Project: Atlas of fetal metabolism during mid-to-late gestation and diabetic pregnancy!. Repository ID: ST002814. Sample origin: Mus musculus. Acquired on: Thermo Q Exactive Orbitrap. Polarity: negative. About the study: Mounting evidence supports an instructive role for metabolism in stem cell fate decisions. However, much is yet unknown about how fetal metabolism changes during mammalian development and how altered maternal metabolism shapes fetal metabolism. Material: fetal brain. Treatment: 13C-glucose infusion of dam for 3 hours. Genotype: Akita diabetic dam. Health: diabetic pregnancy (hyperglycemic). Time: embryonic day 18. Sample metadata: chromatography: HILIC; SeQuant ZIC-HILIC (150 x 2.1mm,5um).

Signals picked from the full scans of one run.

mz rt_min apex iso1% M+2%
372.9703 8.42 2.8e4 - -
186.1127 8.42 1.8e4 - -
198.9535 8.42 1.7e4 - -
914.1282 8.48 1.3e5 - -
150.9932 8.48 1.1e5 - -
224.0227 8.48 8.6e4 - -
598.0344 8.48 7.6e4 - -
313.0036 8.48 7.3e4 - -
495.0408 8.48 6.8e4 - -
427.0529 8.48 6.8e4 - -
191.0899 8.48 6.1e4 - -
191.0096 8.48 6.1e4 - -
147.0756 8.48 5.7e4 - -
337.0408 8.48 5.3e4 - -
203.0664 8.48 5.3e4 - -
355.0515 8.48 5.1e4 - -
362.0313 8.48 4.4e4 - -
239.0160 8.48 4.0e4 - -
191.0262 8.48 3.8e4 - -
129.0571 8.48 3.6e4 - -
789.1393 8.48 2.8e4 - -
134.9598 8.48 2.3e4 - -
152.9794 8.48 2.1e4 - -
119.0246 8.53 2.2e5 - -
515.0544 8.53 2.0e5 17 -
628.0555 8.53 1.5e5 19 -
533.0649 8.53 1.5e5 - -
290.9673 8.53 1.4e5 - -
426.0517 8.53 1.1e5 - -
426.0455 8.53 9.3e4 - -
229.0823 8.53 9.0e4 - -
426.2573 8.53 8.3e4 - -
750.0573 8.53 7.8e4 - -
425.7934 8.53 7.2e4 - -
637.0573 8.53 7.1e4 - -
144.0051 8.53 6.4e4 - -
192.0171 8.53 5.6e4 - -
302.9971 8.53 4.5e4 - -
166.0134 8.53 4.1e4 - -
294.9929 8.53 4.0e4 - -
426.0598 8.53 3.9e4 - -
306.0669 8.53 3.4e4 - -
111.0186 8.53 3.4e4 - -
637.1092 8.53 3.2e4 - -
190.9915 8.53 3.1e4 - -
319.0428 8.53 3.1e4 - -
147.0340 8.53 2.7e4 - -
317.1097 8.53 2.7e4 - -
159.0652 8.53 2.1e4 - -
305.5431 8.53 2.0e4 - -
230.9855 8.53 2.0e4 - -
182.9498 8.53 1.9e4 - -
122.0234 8.53 1.9e4 - -
157.0859 8.53 1.9e4 - -
298.0233 8.58 2.5e5 10 -
379.0278 8.58 2.4e5 19 -
316.0338 8.58 2.0e5 10 -
612.0931 8.58 1.8e5 25 17
258.0380 8.58 1.6e5 - -
182.8975 8.58 1.3e5 - -
503.9986 8.58 1.3e5 20 -
115.0491 8.58 1.2e5 - -
146.9821 8.58 8.8e4 - -
212.5065 8.58 8.7e4 - -
447.9901 8.58 7.2e4 32 -
191.9963 8.58 5.5e4 - -
158.9238 8.58 5.1e4 - -
400.0549 8.58 5.0e4 - -
390.9808 8.58 4.9e4 - -
184.8932 8.58 4.4e4 - -
431.0380 8.58 4.3e4 - -
106.5059 8.58 3.6e4 - -
94.9915 8.58 3.6e4 - -
116.9841 8.58 3.5e4 - -
417.0516 8.58 3.5e4 - -
527.0314 8.58 3.4e4 - -
94.9548 8.58 3.1e4 - -
425.0376 8.58 2.8e4 - -
616.1489 8.58 2.5e4 - -
399.0409 8.58 2.4e4 - -
161.0079 8.58 2.4e4 - -
117.0543 8.58 2.1e4 - -
166.0430 8.58 1.8e4 - -
168.9896 8.63 2.1e5 11 -
171.0400 8.63 1.3e5 - -
243.0269 8.63 1.1e5 - -
589.0235 8.63 1.1e5 - -
120.0281 8.63 1.0e5 - -
73.0281 8.63 9.9e4 - -
193.0270 8.63 8.1e4 - -
202.0713 8.63 6.9e4 - -
189.0505 8.63 5.8e4 - -
425.9975 8.63 5.2e4 - -
339.0563 8.63 4.3e4 - -
382.9951 8.63 3.1e4 - -
251.0032 8.63 2.6e4 - -
364.9844 8.63 2.5e4 - -
260.9929 8.63 2.5e4 - -
274.0411 8.63 2.0e4 - -
567.0399 8.69 2.0e5 - -
